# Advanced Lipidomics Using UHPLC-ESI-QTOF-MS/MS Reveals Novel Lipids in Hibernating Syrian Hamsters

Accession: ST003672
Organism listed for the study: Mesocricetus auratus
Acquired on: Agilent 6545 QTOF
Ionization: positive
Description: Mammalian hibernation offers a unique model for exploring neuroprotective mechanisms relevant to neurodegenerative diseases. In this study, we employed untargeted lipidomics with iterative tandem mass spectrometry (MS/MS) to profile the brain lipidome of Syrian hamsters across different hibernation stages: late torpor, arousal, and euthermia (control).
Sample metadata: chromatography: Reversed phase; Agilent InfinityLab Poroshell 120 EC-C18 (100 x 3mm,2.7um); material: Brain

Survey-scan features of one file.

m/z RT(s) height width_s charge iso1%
401.343 231 7.0e2 17 - -
820.531 231 4.9e2 55 - -
862.614 231 3.5e2 24 - -
102.092 231 2.8e2 13 - -
424.362 232 1.2e3 138 - -
828.533 232 1.1e3 15 1 49
906.571 232 5.5e2 29 - -
722.507 232 4.2e2 46 - -
836.537 232 4.0e2 11 - -
456.285 232 3.6e2 18 - -
573.410 232 3.6e2 11 - -
636.423 232 3.0e2 10 - -
852.527 232 2.5e2 24 - -
399.324 234 1.2e3 8 - -
410.324 234 3.5e2 15 - -
871.543 234 2.9e2 11 - -
226.180 235 1.5e3 6 - -
198.185 235 1.2e3 7 - -
854.550 235 6.7e2 41 - -
889.562 235 4.9e2 7 - -
772.544 235 4.7e2 27 - -
178.123 235 4.0e2 20 - -
868.529 235 3.6e2 11 - -
463.316 235 3.2e2 25 - -
846.547 237 1.2e3 40 1 62
864.523 237 6.7e2 34 - -
870.510 237 3.8e2 22 - -
914.575 237 2.3e2 6 - -
882.615 238 1.0e3 6 - -
426.372 238 6.2e2 13 - -
151.096 238 5.8e2 135 - -
350.326 238 5.8e2 78 - -
489.399 238 4.8e2 6 - -
860.597 238 4.8e2 8 - -
840.559 238 4.5e2 82 - -
844.604 238 3.8e2 22 - -
428.378 238 3.6e2 13 - -
398.231 238 3.1e2 10 - -
772.512 238 3.0e2 8 - -
857.534 238 3.0e2 10 - -
